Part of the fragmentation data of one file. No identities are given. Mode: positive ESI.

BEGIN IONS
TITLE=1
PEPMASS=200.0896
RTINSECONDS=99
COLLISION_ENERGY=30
169.0888 1
185.0668 1
185.0836 3
198.0910 1
200.0906 100
END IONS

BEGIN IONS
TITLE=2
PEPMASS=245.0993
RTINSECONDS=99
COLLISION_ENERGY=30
57.0699 6
59.9904 4
116.0528 9
172.1154 4
204.0877 3
214.1102 4
226.8374 4
226.8408 9
226.8476 4
226.8524 25
226.8569 22
230.0688 6
230.1051 5
245.0995 100
END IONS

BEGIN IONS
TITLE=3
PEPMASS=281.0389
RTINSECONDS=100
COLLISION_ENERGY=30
160.0756 6
199.0865 71
201.1022 100
281.0400 20
END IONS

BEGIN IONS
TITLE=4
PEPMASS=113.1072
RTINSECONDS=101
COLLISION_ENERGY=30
72.0808 7
113.1072 100
END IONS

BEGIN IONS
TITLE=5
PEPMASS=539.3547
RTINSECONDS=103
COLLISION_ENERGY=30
104.0706 22
146.0924 100
226.8491 2
539.3547 3
END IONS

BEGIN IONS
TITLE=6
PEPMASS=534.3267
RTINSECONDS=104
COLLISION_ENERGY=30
83.0856 14
100.1120 100
226.8520 5
534.3278 7
END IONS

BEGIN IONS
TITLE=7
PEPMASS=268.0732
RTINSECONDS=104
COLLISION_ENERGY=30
84.0445 39
97.0649 29
111.0804 28
125.0152 81
130.0499 32
136.0618 44
179.0619 45
207.0569 77
224.0836 93
226.8419 45
226.8492 100
226.8590 31
240.1232 25
END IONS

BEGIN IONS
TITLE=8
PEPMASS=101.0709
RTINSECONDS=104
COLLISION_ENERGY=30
44.0495 100
56.0496 13
58.0288 29
58.0652 40
59.0604 13
72.0444 15
84.0444 40
84.0808 12
86.0600 12
101.0708 70
END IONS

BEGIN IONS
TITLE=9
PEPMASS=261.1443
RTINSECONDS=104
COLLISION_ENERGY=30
60.0809 9
61.0842 3
71.0492 4
72.0526 2
84.0809 85
85.0285 72
86.0318 37
99.0441 48
100.0474 33
117.0546 3
118.0577 3
130.0864 2
144.1021 3
145.1054 3
156.1019 100
173.1283 4
201.0761 2
202.0790 10
215.1392 4
219.1337 8
226.8482 3
243.1339 16
END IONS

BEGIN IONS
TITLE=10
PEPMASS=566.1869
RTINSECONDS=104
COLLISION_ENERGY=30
104.0706 24
146.0923 100
566.1869 8
END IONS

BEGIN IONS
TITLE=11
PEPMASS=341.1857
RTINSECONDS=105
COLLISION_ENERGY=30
60.0809 3
70.0652 2
81.0699 2
82.0652 1
85.0285 10
86.0965 6
98.0600 2
108.0807 3
110.0963 1
114.0372 2
136.0756 22
136.1120 2
144.1019 1
160.0757 3
162.0548 5
172.0758 2
180.0653 4
198.0911 2
226.1227 3
226.8491 3
238.1071 3
253.1337 2
256.1297 1
282.0971 6
295.1445 1
296.2947 4
323.1750 3
341.1884 100
END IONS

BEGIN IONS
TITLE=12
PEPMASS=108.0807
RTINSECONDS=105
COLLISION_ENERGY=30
44.0495 2
80.0495 5
108.0807 100
END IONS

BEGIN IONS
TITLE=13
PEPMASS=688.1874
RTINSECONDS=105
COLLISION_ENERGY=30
189.0381 100
190.0423 27
226.8424 92
226.8583 50
355.0874 66
356.0897 63
END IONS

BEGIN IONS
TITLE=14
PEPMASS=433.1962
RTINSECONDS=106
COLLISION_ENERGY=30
83.0855 3
108.0806 4
126.0912 3
127.0122 11
128.0155 6
138.0914 3
168.1017 9
180.1017 100
181.0587 3
182.0537 5
182.0632 4
183.0577 5
201.1097 3
209.0536 3
210.0569 5
211.0888 3
226.8452 6
238.0808 6
239.0840 12
240.0961 3
241.0998 7
256.0908 4
257.0941 7
257.1141 3
293.1859 5
305.1858 27
433.1916 6
END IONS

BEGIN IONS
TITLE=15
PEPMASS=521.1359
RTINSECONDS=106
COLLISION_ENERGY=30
189.0382 100
226.8458 40
226.8489 43
226.8634 6
345.1673 10
355.0884 15
END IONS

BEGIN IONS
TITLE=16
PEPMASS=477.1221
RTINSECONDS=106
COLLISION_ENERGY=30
199.0864 100
226.8492 2
279.0432 3
END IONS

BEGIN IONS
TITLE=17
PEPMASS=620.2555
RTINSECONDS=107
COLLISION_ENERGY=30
121.0647 6
138.0911 3
180.0878 100
226.8493 7
END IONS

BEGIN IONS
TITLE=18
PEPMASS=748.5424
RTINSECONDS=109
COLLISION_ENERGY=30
86.0965 100
226.8446 2
748.5427 28
END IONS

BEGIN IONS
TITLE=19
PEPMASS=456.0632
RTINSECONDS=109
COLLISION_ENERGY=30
86.0965 3
195.0763 2
226.8452 3
279.1573 1
279.1931 1
280.0317 2
280.1600 2
280.1960 2
456.0644 100
END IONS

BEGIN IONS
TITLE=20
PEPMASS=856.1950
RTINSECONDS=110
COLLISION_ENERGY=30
226.8553 26
438.0928 93
439.0959 100
440.0897 88
441.0934 80
END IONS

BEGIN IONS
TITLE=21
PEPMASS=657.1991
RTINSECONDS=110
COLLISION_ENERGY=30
125.0155 27
207.0570 33
226.8442 100
226.8600 26
242.0939 89
418.1078 20
END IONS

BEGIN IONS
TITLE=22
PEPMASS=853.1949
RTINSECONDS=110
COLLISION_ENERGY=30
125.0148 2
226.8490 11
230.0466 3
246.0654 3
262.0603 11
438.0923 100
END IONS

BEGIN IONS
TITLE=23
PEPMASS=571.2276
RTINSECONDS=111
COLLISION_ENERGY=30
160.0756 8
174.0912 57
186.0912 72
203.1178 100
226.8490 33
END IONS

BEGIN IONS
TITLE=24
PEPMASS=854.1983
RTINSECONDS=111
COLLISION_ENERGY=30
226.8357 14
226.8525 88
438.0926 100
439.0957 67
END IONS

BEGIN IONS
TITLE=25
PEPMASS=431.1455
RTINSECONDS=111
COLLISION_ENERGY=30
226.8523 15
255.1000 5
256.9437 3
301.0836 5
431.1460 100
END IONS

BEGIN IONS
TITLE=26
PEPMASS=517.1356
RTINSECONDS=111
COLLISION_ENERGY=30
199.0868 3
221.0684 100
239.0997 4
301.0255 45
END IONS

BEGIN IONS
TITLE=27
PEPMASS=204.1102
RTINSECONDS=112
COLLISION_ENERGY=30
60.0808 12
85.0284 100
144.1019 3
145.0495 13
END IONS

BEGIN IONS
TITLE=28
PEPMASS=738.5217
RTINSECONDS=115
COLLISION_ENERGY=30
226.8454 100
226.8541 43
226.8632 21
738.5215 36
END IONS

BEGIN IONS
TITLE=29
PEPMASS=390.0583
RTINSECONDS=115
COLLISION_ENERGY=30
214.0266 65
390.0584 100
END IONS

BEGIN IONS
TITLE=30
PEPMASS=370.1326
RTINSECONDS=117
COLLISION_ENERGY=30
130.0651 50
131.0684 59
176.0706 63
177.0740 100
226.8499 26
226.8547 22
END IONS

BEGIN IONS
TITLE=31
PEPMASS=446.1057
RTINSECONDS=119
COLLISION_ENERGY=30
226.0838 16
226.8444 26
226.8495 36
226.8614 9
270.0735 67
446.1053 100
END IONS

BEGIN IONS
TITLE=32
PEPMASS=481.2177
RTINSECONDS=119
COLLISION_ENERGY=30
180.1018 100
226.8413 14
226.8442 18
226.8496 25
226.8536 10
226.8588 10
226.8611 6
305.1001 9
305.1868 18
338.1231 7
356.1343 33
481.2176 7
END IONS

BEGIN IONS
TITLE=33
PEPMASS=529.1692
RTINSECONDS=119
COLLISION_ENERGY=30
114.0662 100
125.0153 3
194.0733 4
207.0577 2
222.0682 7
226.8486 11
240.0786 4
282.2302 2
300.2410 3
323.1217 5
336.2619 3
353.2299 4
416.1108 18
END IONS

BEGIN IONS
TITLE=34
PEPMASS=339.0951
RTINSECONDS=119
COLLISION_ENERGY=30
226.8458 29
339.0952 100
END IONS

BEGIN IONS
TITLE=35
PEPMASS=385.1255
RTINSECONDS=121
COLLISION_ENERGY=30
76.0758 13
209.1151 32
226.8428 17
385.1230 100
END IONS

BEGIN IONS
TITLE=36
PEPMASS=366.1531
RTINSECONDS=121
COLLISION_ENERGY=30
114.0661 100
137.0457 15
226.8489 9
253.0932 3
END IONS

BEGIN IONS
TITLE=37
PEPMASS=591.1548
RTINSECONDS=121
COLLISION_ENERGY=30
182.0579 19
226.8492 15
227.1153 67
307.0721 30
591.1554 100
END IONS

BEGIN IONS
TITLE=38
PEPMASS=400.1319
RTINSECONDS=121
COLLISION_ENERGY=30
131.0491 34
132.0527 25
163.0751 33
164.0788 29
223.0959 42
224.0997 100
226.8395 49
226.8567 62
END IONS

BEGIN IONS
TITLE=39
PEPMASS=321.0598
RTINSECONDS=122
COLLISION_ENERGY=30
189.0170 13
226.8404 9
226.8585 7
321.0597 100
END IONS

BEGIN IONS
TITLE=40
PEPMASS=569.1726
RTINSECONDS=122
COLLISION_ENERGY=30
160.0757 11
205.1333 100
226.8416 13
226.8521 39
226.8577 11
240.0323 6
285.0901 57
489.2166 57
569.1738 20
END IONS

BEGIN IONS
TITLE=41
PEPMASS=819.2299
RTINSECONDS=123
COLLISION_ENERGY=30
226.8453 9
226.8551 5
245.0784 42
421.1101 100
END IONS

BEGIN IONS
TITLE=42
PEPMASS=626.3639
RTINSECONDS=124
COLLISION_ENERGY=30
114.0660 100
226.8452 2
226.8541 2
513.1411 2
626.3646 4
END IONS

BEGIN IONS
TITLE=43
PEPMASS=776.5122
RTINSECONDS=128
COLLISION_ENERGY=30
114.0661 100
226.8435 3
226.8554 2
776.5079 10
END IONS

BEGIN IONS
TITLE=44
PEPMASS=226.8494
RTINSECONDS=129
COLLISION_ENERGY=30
84.0444 3
114.0661 100
116.0706 4
226.8460 2
226.8490 6
END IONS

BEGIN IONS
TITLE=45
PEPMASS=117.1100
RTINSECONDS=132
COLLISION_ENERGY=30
89.0791 1
117.1101 100
END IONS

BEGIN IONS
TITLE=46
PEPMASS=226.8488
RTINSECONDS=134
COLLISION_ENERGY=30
86.0714 2
114.0662 100
116.0706 3
END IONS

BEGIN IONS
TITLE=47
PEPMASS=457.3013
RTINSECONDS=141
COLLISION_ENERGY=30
70.0652 2
142.0863 7
229.1545 100
457.3020 13
END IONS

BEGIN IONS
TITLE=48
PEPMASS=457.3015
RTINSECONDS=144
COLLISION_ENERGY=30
70.0652 3
142.0862 5
229.1545 100
457.3019 14
END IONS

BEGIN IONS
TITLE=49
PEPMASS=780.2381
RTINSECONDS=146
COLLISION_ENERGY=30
114.0661 100
174.0912 5
186.0911 3
203.1177 3
226.8564 2
254.0478 2
266.0478 3
283.0748 4
396.1332 4
498.1716 21
587.2234 4
667.1808 3
END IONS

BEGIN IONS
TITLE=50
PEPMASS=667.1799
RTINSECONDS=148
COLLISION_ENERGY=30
160.0755 3
174.0913 74
186.0913 56
203.1178 39
226.8443 10
226.8466 7
226.8619 2
240.0324 4
254.0480 56
266.0480 67
283.0746 100
587.2233 26
667.1782 4
END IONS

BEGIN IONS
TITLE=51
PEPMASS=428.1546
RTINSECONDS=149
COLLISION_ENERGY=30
149.0599 17
150.0776 19
151.0809 14
209.0807 100
226.8492 56
252.0347 17
428.1562 39
END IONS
